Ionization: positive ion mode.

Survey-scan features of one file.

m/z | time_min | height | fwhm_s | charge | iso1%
220.059 | 2.86 | 7.6e0 | 4 | - | -
116.975 | 2.86 | 5.1e0 | 4 | - | -
137.064 | 2.86 | 3.0e0 | 4 | - | -
259.056 | 2.87 | 1.9e1 | 4 | - | -
371.317 | 2.89 | 3.0e0 | 4 | - | -
143.966 | 2.90 | 9.3e0 | 5 | - | -
139.030 | 2.93 | 5.7e0 | 8 | - | -
102.019 | 2.95 | 7.1e0 | 8 | - | -
116.072 | 2.95 | 5.1e0 | 4 | - | -
156.966 | 2.96 | 9.1e0 | 4 | - | -
102.088 | 2.96 | 7.1e0 | 4 | - | -
112.014 | 2.98 | 1.2e1 | 7 | - | -
229.163 | 2.98 | 1.1e1 | 6 | - | -
100.507 | 2.98 | 1.0e1 | 5 | - | -
307.087 | 2.99 | 2.0e0 | 2 | - | -
128.958 | 2.99 | 3.5e1 | 4 | - | -
126.950 | 2.99 | 4.1e0 | 3 | - | -
138.979 | 3.00 | 3.0e0 | 5 | - | -
112.956 | 3.01 | 1.0e1 | 3 | - | -
114.966 | 3.01 | 6.1e0 | 4 | - | -
111.019 | 3.04 | 2.3e1 | 16 | - | -
159.965 | 3.05 | 7.1e0 | 7 | - | -
231.176 | 3.08 | 2.4e1 | 4 | - | -
111.519 | 3.08 | 4.1e0 | 4 | - | -
143.043 | 3.08 | 4.1e0 | 4 | - | -
100.510 | 3.09 | 7.1e0 | 9 | - | -
143.963 | 3.09 | 6.1e0 | 3 | - | -
170.972 | 3.10 | 4.1e0 | 5 | - | -
322.077 | 3.11 | 2.0e0 | 3 | - | -
112.016 | 3.14 | 8.2e0 | 7 | - | -
145.932 | 3.14 | 8.1e0 | 3 | - | -
700.157 | 3.15 | 1.8e1 | 3 | - | -
137.978 | 3.15 | 3.0e0 | 2 | - | -
141.003 | 3.15 | 2.0e0 | 4 | - | -
158.004 | 3.15 | 1.7e1 | 9 | - | -
117.939 | 3.18 | 1.0e1 | 4 | - | -
110.022 | 3.18 | 9.1e0 | 5 | - | -
192.069 | 3.19 | 3.0e1 | 5 | - | -
530.117 | 3.19 | 2.0e0 | 4 | - | -
111.978 | 3.20 | 1.1e1 | 5 | - | -
136.080 | 3.20 | 3.0e0 | 3 | - | -
201.013 | 3.21 | 4.1e0 | 4 | - | -
402.217 | 3.21 | 2.0e0 | 3 | - | -
111.520 | 3.21 | 5.1e0 | 5 | - | -
113.064 | 3.22 | 1.0e1 | 4 | - | -
406.144 | 3.23 | 2.1e1 | 2 | - | -
443.030 | 3.23 | 9.1e0 | 3 | - | -
356.015 | 3.23 | 3.0e0 | 4 | - | -
182.082 | 3.23 | 3.0e0 | 3 | - | -
112.016 | 3.24 | 1.3e1 | 4 | - | -
145.930 | 3.25 | 1.7e1 | 5 | - | -
530.261 | 3.25 | 3.0e0 | 7 | - | -
139.985 | 3.26 | 5.1e0 | 4 | - | -
100.508 | 3.27 | 8.1e0 | 3 | - | -
186.959 | 3.28 | 3.2e1 | 26 | - | -
112.963 | 3.28 | 9.3e0 | 5 | - | -
169.975 | 3.28 | 6.1e0 | 4 | - | -
126.965 | 3.29 | 6.1e0 | 5 | - | -
151.953 | 3.30 | 3.0e0 | 3 | - | -
111.980 | 3.32 | 1.3e1 | 4 | - | -
131.969 | 3.32 | 3.0e0 | 5 | - | -
112.018 | 3.32 | 1.0e1 | 4 | - | -
130.006 | 3.32 | 9.1e0 | 8 | - | -
383.106 | 3.32 | 8.1e0 | 3 | - | -
169.058 | 3.32 | 7.1e0 | 3 | - | -
190.936 | 3.32 | 2.0e0 | 5 | - | -
424.177 | 3.33 | 3.0e0 | 5 | - | -
141.960 | 3.36 | 3.8e1 | 15 | - | -
116.982 | 3.36 | 4.1e0 | 3 | - | -
112.517 | 3.36 | 3.0e0 | 4 | - | -
115.963 | 3.37 | 8.1e0 | 3 | - | -
117.962 | 3.39 | 5.1e0 | 4 | - | -
435.178 | 3.39 | 3.0e0 | 3 | - | -
112.956 | 3.40 | 6.1e0 | 5 | - | -
199.179 | 3.40 | 2.0e0 | 3 | - | -
114.974 | 3.41 | 1.1e1 | 7 | - | -
102.100 | 3.41 | 5.1e0 | 4 | - | -
111.984 | 3.42 | 1.1e1 | 6 | - | -
117.936 | 3.42 | 6.0e0 | 4 | - | -
151.961 | 3.42 | 3.0e0 | 5 | - | -
111.522 | 3.43 | 4.1e0 | 4 | - | -
137.960 | 3.43 | 3.0e0 | 5 | - | -
128.952 | 3.44 | 3.2e1 | 6 | - | -
147.046 | 3.44 | 2.2e1 | 5 | - | -
111.019 | 3.46 | 2.6e1 | 9 | - | -
474.266 | 3.50 | 4.1e0 | 4 | - | -
130.161 | 3.51 | 5.1e0 | 4 | - | -
391.280 | 3.51 | 5.1e0 | 5 | - | -
111.519 | 3.51 | 3.0e0 | 3 | - | -
115.974 | 3.52 | 1.6e1 | 3 | - | -
145.939 | 3.52 | 1.5e1 | 3 | - | -
116.070 | 3.53 | 4.1e0 | 5 | - | -
110.021 | 3.54 | 1.2e1 | 5 | - | -
111.982 | 3.54 | 1.1e1 | 4 | - | -
100.509 | 3.54 | 7.1e0 | 5 | - | -
127.077 | 3.55 | 2.0e1 | 3 | - | -
112.018 | 3.55 | 1.2e1 | 5 | - | -
115.966 | 3.55 | 8.1e0 | 3 | - | -
143.957 | 3.57 | 4.2e0 | 3 | - | -
184.987 | 3.58 | 8.1e0 | 2 | - | -
